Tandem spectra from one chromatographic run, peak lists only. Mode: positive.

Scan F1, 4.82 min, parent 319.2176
```text
123.1198 (99)
163.1108 (75)
173.1320 (166)
187.1445 (61)
189.1309 (61)
191.1418 (163)
197.1331 (69)
199.1483 (152)
215.1435 (231)
245.2260 (66)
253.1942 (133)
255.2120 (294)
256.2100 (148)
261.1456 (63)
271.2050 (258)
272.2105 (199)
273.2198 (972)
274.2270 (118)
299.1972 (80)
301.2198 (118)
302.2185 (78)
317.2095 (1000)
```

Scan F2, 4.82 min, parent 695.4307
```text
80.0523 (49)
133.0838 (76)
193.0493 (54)
226.2148 (74)
232.1018 (48)
278.1593 (44)
294.2489 (51)
295.2040 (51)
336.4114 (42)
341.2062 (91)
342.2245 (73)
352.2133 (44)
357.2033 (1000)
358.2066 (268)
359.2169 (992)
360.2194 (413)
361.1871 (104)
385.1990 (49)
398.2249 (73)
400.2444 (134)
469.2055 (43)
692.4174 (41)
```

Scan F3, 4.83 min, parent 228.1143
```text
152.9972 (1000)
179.1459 (799)
202.1005 (1000)
203.0284 (788)
209.1553 (707)
```

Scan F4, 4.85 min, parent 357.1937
```text
109.0970 (154)
123.0459 (131)
123.0841 (195)
171.9836 (110)
177.0961 (98)
197.1558 (182)
203.1079 (114)
235.0730 (120)
240.2332 (1000)
243.0364 (70)
246.2328 (128)
253.1019 (67)
255.1195 (195)
294.2639 (150)
305.1738 (102)
313.6954 (53)
316.1828 (123)
320.2216 (75)
330.3857 (50)
338.2411 (96)
341.2121 (134)
355.0914 (66)
```

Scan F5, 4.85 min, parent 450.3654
```text
99.0447 (864)
175.1432 (855)
178.0948 (709)
195.1470 (719)
229.0907 (748)
240.2301 (622)
255.2331 (971)
300.2882 (1000)
321.2468 (728)
330.7207 (806)
333.2132 (602)
357.1691 (796)
373.1678 (680)
379.2251 (719)
387.1863 (796)
395.3014 (709)
397.1933 (816)
413.1509 (709)
414.3955 (796)
427.1466 (651)
431.2542 (923)
431.2881 (719)
```

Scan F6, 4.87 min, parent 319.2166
```text
109.1038 (404)
123.1161 (353)
124.1191 (415)
149.1185 (249)
151.1125 (281)
159.1193 (385)
163.1487 (326)
165.1285 (463)
173.1104 (300)
185.1334 (460)
186.1130 (273)
193.1225 (658)
194.1242 (431)
217.1244 (578)
247.1263 (259)
255.2089 (901)
259.1078 (286)
271.2064 (759)
273.1967 (540)
301.2175 (848)
303.2177 (267)
317.2109 (1000)
```

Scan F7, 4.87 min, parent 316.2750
```text
91.0639 (319)
147.1162 (316)
149.0631 (371)
157.1068 (429)
171.0869 (400)
171.1194 (235)
177.0904 (229)
182.1111 (232)
198.2238 (242)
216.1523 (397)
243.2253 (306)
251.1740 (245)
254.2073 (419)
256.1002 (245)
260.1714 (239)
261.1635 (245)
270.1935 (261)
271.2080 (1000)
272.2068 (248)
278.2507 (242)
298.2667 (287)
299.1972 (339)
```

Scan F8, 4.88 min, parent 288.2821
```text
106.0853 (615)
133.0999 (815)
167.1045 (630)
199.1496 (685)
217.1979 (530)
226.1770 (515)
226.2130 (1000)
227.2021 (608)
233.1468 (485)
235.2181 (538)
242.2486 (592)
269.1561 (169)
```

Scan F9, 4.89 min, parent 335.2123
```text
113.0963 (102)
159.1140 (67)
169.0992 (65)
173.1329 (94)
175.1510 (80)
185.1322 (190)
187.1496 (177)
197.1327 (131)
243.2060 (101)
253.1964 (197)
254.1965 (89)
271.2073 (1000)
272.2101 (84)
273.2223 (146)
289.2170 (395)
290.2242 (91)
299.2013 (148)
307.2287 (284)
317.2135 (388)
318.2155 (75)
333.1691 (69)
333.2089 (102)
```

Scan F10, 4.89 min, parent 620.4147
```text
133.0849 (52)
156.0773 (61)
171.0619 (88)
228.1219 (135)
243.1231 (150)
244.1129 (118)
287.1436 (124)
288.1533 (73)
297.1445 (51)
332.1754 (73)
355.2767 (55)
385.1080 (74)
399.2946 (117)
400.2946 (90)
443.3163 (51)
444.3300 (230)
445.3280 (80)
451.2460 (127)
452.2450 (1000)
453.2487 (166)
454.2518 (50)
540.0153 (85)
```

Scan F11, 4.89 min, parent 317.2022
```text
107.0853 (190)
131.0841 (164)
131.1005 (187)
153.0881 (202)
173.1337 (250)
191.1459 (200)
197.1332 (289)
210.2231 (164)
211.1006 (190)
212.1537 (188)
215.1450 (196)
223.0740 (187)
253.1919 (486)
255.2130 (192)
269.1897 (171)
271.2060 (1000)
272.2155 (187)
273.2191 (177)
274.1898 (164)
282.1356 (196)
283.0364 (217)
299.1940 (303)
```

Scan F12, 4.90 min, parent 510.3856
```text
89.0552 (647)
173.1338 (503)
201.1084 (698)
220.1679 (662)
233.0755 (647)
242.2548 (734)
273.1857 (489)
305.1813 (575)
343.2056 (683)
371.2143 (468)
375.3326 (453)
391.1956 (525)
391.2968 (475)
397.2268 (460)
404.8076 (590)
415.1778 (597)
416.3178 (575)
417.2625 (460)
427.1452 (460)
449.1324 (503)
459.2802 (468)
462.2757 (1000)
```

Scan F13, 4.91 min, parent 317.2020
```text
119.0817 (89)
121.0981 (98)
169.1126 (102)
173.1299 (597)
187.1475 (172)
197.1311 (96)
205.1627 (91)
215.1444 (115)
217.1264 (181)
219.1327 (127)
227.1855 (112)
228.1452 (91)
229.1923 (154)
251.2243 (92)
253.1938 (164)
254.1961 (135)
257.1978 (92)
271.2051 (1000)
272.2090 (271)
273.2241 (149)
299.1950 (211)
300.2019 (184)
```

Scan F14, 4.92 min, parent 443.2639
```text
76.0732 (295)
85.0677 (326)
107.0840 (318)
115.1083 (322)
198.0985 (422)
247.1273 (402)
252.1796 (326)
261.1017 (1000)
262.1083 (356)
263.1928 (295)
275.9467 (272)
283.1691 (314)
287.1776 (318)
287.2068 (310)
296.2654 (368)
299.1989 (494)
311.1674 (291)
329.1743 (326)
340.3058 (291)
355.1573 (602)
359.2288 (310)
383.1530 (326)
```

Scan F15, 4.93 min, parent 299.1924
```text
119.0828 (71)
121.1006 (90)
145.1002 (1000)
146.1023 (72)
146.1249 (51)
147.1151 (168)
157.1029 (58)
168.0788 (55)
171.1178 (81)
173.1294 (74)
185.1323 (101)
193.1206 (213)
197.1327 (182)
198.1346 (89)
211.1439 (149)
238.1694 (56)
253.1957 (202)
255.1785 (49)
255.2105 (162)
284.1790 (192)
285.1698 (59)
297.1841 (93)
```

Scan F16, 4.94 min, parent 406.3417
```text
149.1359 (146)
177.1227 (113)
212.2357 (1000)
213.2391 (85)
214.8810 (100)
227.2112 (146)
238.1568 (70)
241.1788 (164)
247.1613 (76)
254.2125 (211)
255.2536 (116)
256.2570 (93)
271.2162 (130)
289.2115 (166)
295.2338 (143)
322.6638 (105)
332.1479 (71)
367.2133 (138)
369.2367 (153)
387.1785 (111)
404.2592 (128)
404.3453 (140)
```

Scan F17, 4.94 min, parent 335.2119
```text
95.0518 (122)
113.0966 (138)
123.1164 (120)
161.1327 (131)
164.1029 (153)
175.1474 (134)
185.1323 (349)
191.1379 (312)
203.1801 (299)
215.1436 (684)
216.1497 (124)
241.7563 (128)
243.2056 (281)
269.1881 (214)
271.2076 (697)
272.2168 (201)
273.2217 (484)
290.2164 (243)
301.2161 (239)
317.2129 (1000)
318.2125 (407)
319.2265 (378)
```

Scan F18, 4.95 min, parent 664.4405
```text
128.0931 (393)
131.0690 (242)
149.0275 (302)
189.1122 (362)
193.0482 (430)
206.0560 (644)
221.1380 (450)
256.1550 (271)
279.2327 (234)
287.1421 (234)
325.1707 (251)
329.2203 (331)
355.2131 (265)
363.1531 (248)
379.2443 (316)
385.0918 (504)
421.2311 (256)
488.3538 (276)
496.2800 (1000)
591.9225 (376)
622.0137 (345)
662.1833 (447)
```

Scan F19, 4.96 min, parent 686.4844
```text
162.0378 (243)
177.0518 (169)
237.0766 (206)
295.6968 (169)
308.2049 (248)
319.2200 (177)
320.2032 (167)
368.2278 (167)
404.3482 (172)
418.3470 (1000)
419.3515 (279)
422.3549 (187)
430.3648 (172)
462.3856 (924)
463.3835 (230)
505.8008 (165)
506.4092 (231)
508.8257 (164)
514.3214 (179)
643.0464 (165)
660.3735 (191)
684.3726 (167)
```

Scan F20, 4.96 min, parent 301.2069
```text
133.1019 (109)
145.0831 (97)
145.1005 (113)
147.1192 (219)
149.0568 (105)
157.0599 (93)
159.0829 (95)
159.1117 (127)
173.1315 (178)
175.1485 (97)
193.1159 (207)
199.1652 (114)
218.1250 (89)
219.1343 (105)
221.1455 (123)
231.1419 (204)
245.1476 (132)
246.1580 (100)
255.2128 (1000)
259.1689 (131)
281.2279 (89)
299.1985 (716)
```

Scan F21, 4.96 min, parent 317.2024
```text
83.0848 (333)
109.1008 (417)
159.1154 (462)
161.1315 (485)
164.1187 (625)
167.1053 (337)
171.1134 (254)
189.1292 (261)
195.0797 (329)
199.1491 (545)
210.1525 (250)
213.1583 (250)
215.1434 (458)
217.1252 (352)
253.1991 (742)
259.1658 (417)
271.2068 (1000)
273.2222 (932)
288.2019 (269)
301.2152 (943)
306.6987 (257)
315.1677 (345)
```

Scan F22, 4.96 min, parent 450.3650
```text
119.0728 (172)
133.0882 (222)
140.0618 (145)
183.1709 (97)
203.1748 (109)
212.2366 (1000)
213.1651 (124)
213.2415 (364)
226.2132 (95)
241.1911 (115)
255.2049 (163)
261.1067 (106)
273.2663 (97)
301.2100 (110)
324.2637 (103)
331.1705 (101)
340.7192 (157)
343.2302 (104)
348.7327 (170)
433.2554 (112)
435.2297 (145)
448.3238 (112)
```

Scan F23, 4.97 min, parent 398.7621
```text
83.0201 (300)
103.0739 (275)
150.0693 (381)
201.1637 (494)
203.1759 (324)
228.1165 (304)
230.0925 (304)
231.2093 (344)
285.1328 (352)
309.1857 (328)
315.1982 (215)
322.2130 (219)
334.7415 (312)
358.1964 (348)
359.1595 (340)
359.2168 (1000)
379.3201 (344)
382.2621 (263)
386.3297 (255)
390.7053 (312)
395.3192 (239)
396.1236 (308)
```

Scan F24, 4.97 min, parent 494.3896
```text
87.0452 (123)
192.1455 (169)
208.1522 (165)
212.2364 (1000)
213.2401 (134)
237.0963 (112)
254.2069 (123)
287.1212 (118)
294.1991 (111)
303.6701 (186)
315.1449 (155)
325.1228 (144)
365.0677 (134)
378.2788 (114)
381.0671 (128)
382.1792 (102)
437.2461 (135)
448.3261 (102)
449.1663 (95)
449.3271 (130)
479.2264 (132)
492.3481 (135)
```

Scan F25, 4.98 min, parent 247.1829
```text
85.1051 (56)
95.0879 (117)
137.1303 (187)
155.1413 (715)
156.1438 (156)
159.0877 (38)
173.1542 (159)
191.1726 (59)
212.1608 (32)
229.1800 (1000)
230.1838 (270)
237.1279 (78)
```

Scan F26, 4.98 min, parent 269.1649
```text
95.0863 (635)
103.0761 (270)
109.0659 (922)
135.1168 (609)
166.0045 (435)
171.0836 (539)
180.9059 (409)
205.2059 (722)
207.0484 (479)
233.1359 (1000)
250.1476 (687)
251.1585 (931)
251.1882 (635)
```

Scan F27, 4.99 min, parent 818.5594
```text
120.0783 (270)
133.0852 (273)
163.0962 (301)
220.0952 (315)
224.1240 (267)
226.2478 (383)
236.2353 (457)
251.0077 (295)
301.1740 (352)
308.2026 (585)
324.2803 (327)
329.2068 (472)
333.1260 (267)
352.2346 (372)
418.3614 (497)
474.3657 (281)
506.4077 (364)
550.4242 (1000)
569.7310 (281)
638.4857 (273)
676.3594 (273)
815.4061 (264)
```

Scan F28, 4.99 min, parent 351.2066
```text
135.0844 (236)
135.1152 (267)
158.0705 (238)
167.1078 (1000)
211.1074 (254)
229.2068 (251)
243.2061 (238)
259.2097 (448)
271.2068 (718)
288.2038 (417)
289.2132 (490)
305.2066 (238)
307.2377 (241)
311.1485 (233)
315.1939 (420)
315.2731 (244)
317.2099 (583)
318.2160 (404)
333.2087 (901)
335.2206 (396)
349.1753 (257)
349.2192 (233)
```

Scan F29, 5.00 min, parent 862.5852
```text
167.1092 (78)
221.1212 (76)
311.1216 (171)
322.6602 (82)
327.1712 (102)
373.1985 (418)
375.2151 (1000)
376.2151 (279)
377.2164 (100)
417.2032 (87)
419.2192 (89)
419.3679 (95)
462.3783 (133)
507.2753 (92)
511.3356 (133)
512.3348 (80)
525.3179 (94)
580.2920 (76)
665.1680 (86)
792.2306 (114)
825.6112 (76)
849.8761 (94)
```

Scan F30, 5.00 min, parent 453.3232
```text
119.0860 (126)
121.1009 (120)
125.0985 (100)
133.1022 (101)
145.1012 (156)
161.1325 (107)
173.1309 (101)
175.1476 (90)
177.1646 (87)
187.1472 (234)
189.1616 (164)
191.1408 (99)
201.1629 (347)
213.1639 (269)
215.1797 (137)
219.1756 (308)
235.1689 (331)
247.1693 (216)
334.7520 (93)
407.3321 (1000)
408.3395 (234)
435.3306 (134)
```

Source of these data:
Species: Homo sapiens
MS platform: maXis
Preparation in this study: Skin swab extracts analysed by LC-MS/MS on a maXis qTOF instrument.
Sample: material: skin swab extract
Study: skin swabs
